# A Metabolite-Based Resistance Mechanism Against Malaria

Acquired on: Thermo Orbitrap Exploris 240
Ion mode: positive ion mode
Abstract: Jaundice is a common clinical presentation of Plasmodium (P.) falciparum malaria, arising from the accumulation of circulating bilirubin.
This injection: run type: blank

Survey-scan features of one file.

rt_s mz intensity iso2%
939 798.8408 3.0e4 -
939 846.6626 1.7e4 -
939 98.0962 1.4e4 -
939 242.2838 1.4e4 -
940 843.8323 4.4e4 -
940 315.9407 3.6e4 -
940 757.3009 3.1e4 -
940 368.2636 1.8e4 -
940 85.0758 1.5e4 -
940 138.0910 1.4e4 -
940 614.4826 1.4e4 -
940 420.3312 1.4e4 -
940 80.9476 1.2e4 -
941 759.3510 4.3e4 -
941 84.9594 1.9e4 -
941 139.0495 1.6e4 -
942 759.1994 2.9e4 -
942 158.1172 1.4e4 -
943 210.1121 4.5e4 -
943 893.2340 3.7e4 -
943 844.6072 3.0e4 -
943 209.1380 2.0e4 -
943 326.3774 1.4e4 -
944 843.8870 2.9e4 -
944 847.3849 2.1e4 -
944 301.8751 1.4e4 -
944 114.1275 1.3e4 -
944 158.1648 1.3e4 -
945 843.9428 2.0e4 -
945 121.0871 1.7e4 -
945 255.9437 1.2e4 -
946 759.5002 5.1e4 -
946 857.6685 3.8e4 -
946 140.9855 3.1e4 -
946 723.2876 2.5e4 -
947 162.9671 9.4e4 -
947 843.6660 6.5e4 -
947 797.3168 6.4e4 -
947 342.9015 2.5e4 -
947 842.8316 2.5e4 -
947 177.9513 1.5e4 -
947 843.4435 3.6e4 -
947 759.3004 3.4e4 -
947 798.2087 2.1e4 -
947 613.1579 1.6e4 -
947 267.1715 1.5e4 -
948 799.1049 4.8e4 -
948 846.9396 2.3e4 -
948 97.0394 1.5e4 -
948 133.1050 1.4e4 -
948 369.8624 1.4e4 -
949 841.6105 4.5e4 -
949 759.6013 4.3e4 -
949 840.3300 1.9e4 -
949 779.7905 1.7e4 -
949 400.3050 1.7e4 -
950 757.3505 4.0e4 -
950 857.7688 2.8e4 -
950 840.9985 2.1e4 -
950 796.7891 1.8e4 -
950 846.8293 1.8e4 -
950 293.1954 1.5e4 -
951 723.3339 2.6e4 -
951 893.3527 2.5e4 -
951 892.2339 2.4e4 -
951 798.3678 2.3e4 -
951 802.1019 2.0e4 -
951 779.4259 1.6e4 -
952 844.3288 3.1e4 -
952 146.0809 1.6e4 -
953 893.2939 4.3e4 -
953 799.8396 3.6e4 -
953 893.0592 3.2e4 -
953 844.1621 1.1e4 -
954 188.9781 4.6e4 -
954 797.4228 3.0e4 -
954 842.0522 1.5e4 -
955 759.5013 5.1e4 -
955 779.6992 2.7e4 -
955 371.3148 1.7e4 -
956 894.1102 2.5e4 -
956 199.9876 2.0e4 -
956 857.1664 1.7e4 -
956 797.3699 1.5e4 -
957 175.9542 4.2e4 -
957 333.9134 3.4e4 -
957 779.6076 3.0e4 -
957 762.1977 2.8e4 -
957 846.0512 2.2e4 -
957 277.2003 1.6e4 -
957 155.1063 1.3e4 -
958 841.1103 5.6e4 -
958 844.5524 4.9e4 -
958 890.4697 4.3e4 -
958 843.8892 4.1e4 -
958 796.8413 3.5e4 -
958 801.2586 3.5e4 -
958 893.4696 2.8e4 -
958 296.2426 2.0e4 -
958 292.8870 1.5e4 -
